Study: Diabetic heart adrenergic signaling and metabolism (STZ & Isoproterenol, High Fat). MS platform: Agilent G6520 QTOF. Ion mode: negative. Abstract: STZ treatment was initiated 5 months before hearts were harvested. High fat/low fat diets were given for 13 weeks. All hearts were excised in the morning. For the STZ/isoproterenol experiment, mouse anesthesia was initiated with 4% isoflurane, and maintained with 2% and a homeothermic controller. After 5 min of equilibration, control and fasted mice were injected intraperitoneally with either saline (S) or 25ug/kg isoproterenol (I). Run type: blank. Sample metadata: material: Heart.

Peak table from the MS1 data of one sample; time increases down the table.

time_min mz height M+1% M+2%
23.93 216.920 5.5e2 - -
23.95 138.940 8.6e2 - -
23.95 268.899 8.3e2 - -
23.97 1010.012 7.9e2 - -
23.97 216.916 6.9e2 - -
24.00 1040.036 7.2e2 - -
24.02 366.894 7.8e2 - -
24.02 442.864 6.1e2 - -
24.02 276.932 5.6e2 - -
24.03 300.008 8.2e2 - -
24.03 174.059 6.1e2 - -
24.03 273.884 5.7e2 - -
24.05 398.863 1.0e3 - -
24.07 358.881 6.1e2 - -
24.07 371.975 5.9e2 - -
24.07 130.087 5.6e2 - -
24.08 341.998 7.5e2 - -
24.10 332.860 8.8e2 - -
24.10 448.003 5.3e2 - -
24.12 412.822 5.6e2 - -
24.13 395.868 1.1e3 - -
24.13 330.913 1.1e3 - -
24.15 289.913 6.1e2 - -
24.18 442.867 6.5e2 - -
24.18 338.993 6.5e2 - -
24.20 456.831 7.4e2 - -
24.22 380.903 9.5e2 - -
24.25 440.878 1.0e3 - -
24.25 1015.995 5.8e2 - -
24.27 330.917 1.1e3 - -
24.27 176.979 5.6e2 - -
24.30 276.929 7.8e2 - -
24.30 256.237 7.3e2 - -
24.30 439.872 7.0e2 - -
24.32 300.005 9.1e2 - -
24.33 188.939 7.8e2 - -
24.33 268.902 6.0e2 - -
24.33 518.844 5.5e2 - -
24.35 316.882 7.7e2 - -
24.40 332.911 7.4e2 - -
24.40 313.906 7.0e2 - -
24.42 456.834 6.4e2 - -
24.42 358.885 6.4e2 - -
24.42 289.909 6.3e2 - -
24.42 306.079 5.6e2 - -
24.42 137.935 5.4e2 - -
24.43 959.975 7.7e2 - -
24.43 282.252 6.7e2 - -
24.45 176.045 1.1e3 - -
24.45 256.237 7.3e2 - -
24.47 332.862 7.5e2 - -
24.48 398.867 7.9e2 - -
24.50 439.876 6.3e2 - -
24.53 138.940 8.7e2 - -
24.53 197.957 7.0e2 - -
24.53 332.857 6.4e2 - -
24.53 176.976 5.3e2 - -
24.55 294.890 1.0e3 - -
24.55 578.813 5.8e2 - -
24.60 358.879 7.0e2 - -
24.60 273.884 6.5e2 - -
24.60 341.997 5.6e2 - -
24.61 518.850 6.8e2 - -
24.61 330.864 6.0e2 - -
24.63 306.075 6.4e2 - -
24.65 137.937 7.1e2 - -
24.65 967.003 6.6e2 - -
24.68 352.858 1.1e3 - -
24.68 276.934 8.3e2 - -
24.68 316.883 7.7e2 - -
24.68 134.896 7.2e2 - -
24.70 366.890 1.1e3 - -
24.70 311.908 1.1e3 - -
24.70 462.068 1.0e3 - -
24.70 330.915 9.6e2 - -
24.70 412.826 7.0e2 - -
24.73 209.935 6.8e2 - -
24.73 290.903 6.0e2 - -
24.76 314.904 1.1e3 - -
24.76 273.883 6.9e2 - -
24.78 380.901 9.7e2 - -
24.78 120.038 6.5e2 - -
24.78 313.907 6.4e2 - -
24.78 475.841 6.0e2 - -
24.81 474.845 1.1e3 - -
24.81 282.252 7.4e2 - -
24.86 268.901 7.1e2 - -
24.86 289.912 6.6e2 - -
24.88 456.830 8.5e2 - -
24.90 294.891 1.0e3 - -
24.91 397.865 1.1e3 - -
24.91 366.886 9.5e2 - -
24.91 313.903 7.7e2 - -
24.91 280.905 6.0e2 - -
24.91 197.955 6.0e2 - -
24.93 293.891 1.2e3 - -
24.93 318.885 1.2e3 - -
24.93 332.860 8.0e2 - -
24.95 372.972 1.3e3 26 -
24.98 254.957 6.1e2 - -
25.00 188.940 6.5e2 - -
25.00 475.844 5.6e2 - -
25.01 134.895 5.9e2 - -
25.03 289.909 7.1e2 - -
25.05 412.824 7.3e2 - -
25.05 276.932 7.0e2 - -
25.05 59.015 5.4e2 - -
25.06 398.862 1.2e3 - -
25.06 313.906 6.9e2 - -
25.06 176.980 5.7e2 - -
25.08 330.918 9.2e2 - -
25.08 209.934 7.2e2 - -
25.08 442.868 6.1e2 - -
25.08 306.076 5.8e2 - -
25.08 137.935 5.6e2 - -
25.11 176.045 8.1e2 - -
25.11 112.052 5.4e2 - -
25.16 197.956 6.3e2 - -
25.16 130.089 5.3e2 - -
25.18 500.840 6.5e2 - -
25.18 289.914 5.4e2 - -
25.19 828.990 1.1e3 - -
25.21 98.952 7.9e2 - -
25.21 294.991 5.6e2 - -
25.21 282.249 5.5e2 - -
25.23 176.048 6.9e2 - -
25.24 518.848 7.6e2 - -
25.24 120.038 6.5e2 - -
25.26 1010.014 7.0e2 - -
25.28 313.911 7.8e2 - -
25.28 270.900 6.5e2 - -
25.28 959.972 6.0e2 - -
25.33 456.835 6.5e2 - -
25.33 247.047 5.8e2 - -
25.36 233.045 7.7e2 - -
25.36 176.924 7.6e2 - -
25.36 461.270 6.0e2 - -
25.36 235.920 5.7e2 - -
25.38 146.030 6.2e2 - -
25.39 260.919 1.3e3 - -
25.39 176.046 7.5e2 - -
25.39 412.828 6.5e2 - -
25.41 534.809 7.8e2 - -
25.41 273.885 5.4e2 - -
25.43 332.913 6.3e2 - -
25.43 290.905 5.5e2 - -
25.44 395.868 9.7e2 - -
25.44 984.005 8.7e2 - -
25.44 254.961 6.2e2 - -
25.46 138.940 9.9e2 - -
25.46 256.237 8.9e2 - -
25.46 282.255 6.0e2 - -
25.46 518.850 6.0e2 - -
25.46 171.103 5.8e2 - -
25.48 410.834 6.2e2 - -
25.49 280.236 5.8e2 - -
25.51 254.903 8.3e2 - -
25.54 188.939 7.1e2 - -
25.54 289.910 6.7e2 - -
25.54 197.955 6.1e2 - -
25.58 398.869 1.1e3 - -
25.59 316.882 7.4e2 - -
25.59 216.916 6.5e2 - -
25.59 176.926 6.3e2 - -
25.59 294.994 5.6e2 - -
25.61 379.919 6.4e2 - -
25.61 291.093 5.8e2 - -
25.63 352.856 1.1e3 38 -
25.63 313.913 6.5e2 - -
25.63 1040.044 5.9e2 - -
25.64 578.816 7.7e2 - -
25.64 111.008 5.6e2 - -
25.66 412.829 6.9e2 - -
25.66 441.876 5.4e2 - -
25.68 358.876 6.5e2 - -
25.69 1040.036 8.5e2 - -
25.69 152.939 7.0e2 - -
25.69 693.971 6.3e2 - -
25.71 518.845 6.4e2 - -
25.73 397.863 1.0e3 - -
25.73 276.931 8.9e2 - -
25.73 176.919 7.5e2 - -
25.73 176.977 6.7e2 - -
25.73 256.236 5.7e2 - -
25.73 365.889 5.5e2 - -
25.74 313.908 8.2e2 - -
25.74 358.880 7.9e2 - -
25.76 372.973 1.1e3 - -
25.76 332.857 7.5e2 - -
25.76 197.958 7.3e2 - -
25.78 330.919 9.6e2 - -
25.78 442.868 6.9e2 - -
25.81 176.047 6.5e2 - -
25.82 398.863 1.0e3 - -
25.86 230.916 1.1e3 - -
25.87 260.917 1.0e3 - -
25.87 268.899 7.7e2 - -
25.87 270.901 6.0e2 - -
25.87 500.838 5.6e2 - -
25.87 216.916 5.5e2 - -
25.94 412.824 7.6e2 - -
25.96 176.922 6.2e2 - -
25.96 300.008 5.3e2 - -
25.97 318.884 1.1e3 - -
25.99 514.948 5.4e2 - -
25.99 544.847 5.3e2 - -
26.04 352.861 1.0e3 - -
26.04 366.890 9.9e2 - -
26.04 412.830 7.1e2 - -
26.04 345.005 7.1e2 - -
26.04 134.894 6.0e2 - -
26.04 280.898 5.6e2 - -
26.04 289.906 5.5e2 - -
26.07 330.917 1.2e3 - -
26.07 475.843 5.4e2 - -
26.09 1010.011 6.7e2 - -
26.11 314.903 1.3e3 - -
26.11 276.932 7.3e2 - -
26.11 332.912 6.6e2 - -
26.12 209.935 5.8e2 - -
26.14 332.861 8.1e2 - -
26.16 380.904 9.3e2 - -
26.16 959.976 6.3e2 - -
26.17 439.875 7.7e2 - -
26.17 442.870 6.9e2 - -
26.17 410.833 6.6e2 - -
26.17 256.238 5.5e2 - -
26.22 176.929 8.7e2 - -
26.24 397.866 1.2e3 - -
26.24 233.047 8.5e2 - -
26.24 291.087 7.6e2 - -
26.24 316.888 5.9e2 - -
26.26 330.918 1.1e3 - -
26.27 426.025 9.2e2 - -
26.27 197.957 6.7e2 - -
26.29 345.000 6.4e2 - -
26.29 256.239 5.8e2 - -
26.29 441.871 5.3e2 - -
26.31 313.906 7.7e2 - -
26.31 578.819 5.3e2 - -
26.32 1122.019 9.2e2 - -
26.32 358.881 5.4e2 - -
26.34 398.863 1.2e3 - -
26.34 412.827 6.2e2 - -
26.34 209.933 5.6e2 - -
26.34 282.252 5.4e2 - -
26.36 294.889 9.6e2 - -
26.36 316.881 6.5e2 - -
26.37 311.909 1.2e3 - -
26.37 273.883 6.9e2 - -
26.37 966.999 5.5e2 - -
26.39 275.106 6.5e2 - -
26.41 209.934 7.2e2 - -
26.42 412.823 5.6e2 - -
26.49 828.986 8.2e2 - -
26.49 235.922 6.0e2 - -
26.50 330.862 7.2e2 - -
26.50 116.929 7.2e2 - -
26.50 270.902 6.2e2 - -
26.50 474.264 5.4e2 - -
26.52 293.892 1.0e3 - -
26.54 486.254 7.7e2 - -
26.54 513.291 7.2e2 - -
26.54 574.306 7.0e2 - -
26.54 276.929 7.0e2 - -
26.55 448.268 1.0e3 - -
26.55 297.822 7.9e2 - -
26.55 256.235 6.6e2 - -
26.55 575.311 6.2e2 - -
26.55 623.357 5.4e2 - -
26.57 330.919 9.3e2 - -
26.57 393.155 8.2e2 - -
26.57 294.992 7.2e2 - -
26.57 527.280 6.7e2 - -
26.57 313.906 6.6e2 - -
26.57 219.844 6.4e2 - -
26.57 531.287 6.3e2 - -
26.57 606.322 6.1e2 - -
26.59 503.282 1.1e3 - -
26.59 176.896 8.2e2 - -
26.59 647.343 6.9e2 - -
26.59 657.336 6.8e2 - -
26.59 648.337 5.5e2 - -
26.60 707.351 8.2e2 - -
26.60 689.365 7.0e2 - -
26.60 649.359 7.0e2 - -
26.60 621.352 7.0e2 - -
26.60 470.259 6.8e2 - -
26.60 680.335 6.5e2 - -
26.60 472.257 6.4e2 - -
26.60 606.335 6.4e2 - -
26.60 137.937 6.3e2 - -
26.60 605.321 5.5e2 - -
26.62 697.356 1.1e3 66 -
26.62 682.354 9.4e2 - -
26.62 625.344 7.7e2 - -
26.62 677.357 7.5e2 - -
26.62 490.298 7.1e2 - -
26.62 529.282 7.0e2 - -
26.62 291.089 7.0e2 - -
26.62 565.317 6.9e2 - -
26.62 684.357 6.9e2 - -
26.62 714.364 6.6e2 - -
26.62 801.403 6.2e2 - -
26.62 541.286 6.1e2 - -
26.62 728.371 5.9e2 - -
26.62 633.358 5.8e2 - -
26.62 696.346 5.7e2 - -
26.62 735.379 5.7e2 - -
26.62 290.907 5.4e2 - -
26.64 366.887 1.1e3 - -
26.64 446.269 1.1e3 - -
26.64 609.355 8.8e2 - -
26.64 700.378 8.7e2 - -
26.64 723.363 8.4e2 61 -
26.64 645.351 7.9e2 - -
26.64 651.355 7.6e2 - -
26.64 666.343 7.3e2 - -
26.64 693.354 7.2e2 - -
26.64 564.339 6.8e2 - -
26.64 785.402 6.1e2 - -
26.64 731.365 6.0e2 - -
26.64 500.276 6.0e2 - -
26.64 695.354 5.9e2 - -
26.65 635.354 1.3e3 62 -
26.65 661.367 1.3e3 - -
26.65 449.289 1.2e3 - -
26.65 618.347 1.2e3 - -
26.65 671.346 1.1e3 56 -
26.65 515.288 1.0e3 - -
26.65 590.322 8.4e2 - -
26.65 601.326 8.3e2 58 -
26.65 691.361 8.2e2 - -
26.65 683.349 8.2e2 - -
26.65 757.395 8.1e2 - -
26.65 709.358 8.0e2 70 -
26.65 705.363 7.9e2 55 -
26.65 647.356 7.4e2 - -
26.65 685.346 7.0e2 - -
26.65 574.317 6.9e2 - -
26.65 679.356 6.9e2 - -
26.65 751.362 6.6e2 - -
26.65 829.419 6.5e2 - -
26.65 603.346 6.4e2 - -
26.65 736.354 6.3e2 - -
26.65 855.444 6.2e2 - -
26.65 417.263 6.0e2 - -
26.65 648.348 6.0e2 - -
26.65 604.330 5.5e2 - -
26.67 657.346 9.5e2 63 -
26.67 715.369 9.4e2 - -
26.67 448.275 8.8e2 - -
26.67 713.362 8.5e2 - -
26.67 505.274 8.2e2 - -
26.67 644.354 7.6e2 - -
26.67 289.914 7.4e2 - -
26.67 639.336 7.4e2 - -
26.67 739.375 7.3e2 - -
26.67 662.357 7.2e2 - -
26.67 120.039 6.9e2 - -
26.67 681.358 6.6e2 - -
26.67 474.276 6.4e2 - -
26.67 759.377 6.2e2 - -
26.67 694.349 5.8e2 - -
26.67 302.931 5.7e2 - -
26.67 831.413 5.5e2 - -
26.67 703.365 5.4e2 - -
26.69 268.901 1.2e3 - -
26.69 473.284 1.1e3 - -
26.69 459.304 1.1e3 - -
26.69 501.274 1.0e3 - -
26.69 306.078 7.0e2 - -
26.69 608.357 6.8e2 - -
26.69 773.398 6.6e2 - -
26.69 799.412 6.2e2 - -
26.69 313.908 6.2e2 - -
26.69 687.366 5.9e2 - -
26.69 779.395 5.7e2 - -
26.69 686.363 5.6e2 - -
26.69 743.379 5.5e2 - -
26.69 642.341 5.5e2 - -
26.70 727.367 1.1e3 - -
26.70 674.364 8.5e2 - -
26.70 488.285 8.3e2 - -
26.70 685.360 7.9e2 - -
26.70 275.220 7.6e2 - -
26.70 631.345 7.1e2 - -
26.70 717.375 7.0e2 - -
26.70 702.375 6.6e2 - -
26.70 247.050 6.4e2 - -
26.70 754.378 6.3e2 - -
26.70 667.348 6.1e2 - -
26.70 766.396 6.0e2 - -
26.70 660.374 6.0e2 - -
26.70 730.374 5.7e2 - -
26.70 548.292 5.7e2 - -
26.70 845.411 5.6e2 - -
26.70 807.379 5.4e2 - -
26.72 475.302 1.2e3 - -
26.72 659.348 8.4e2 - -
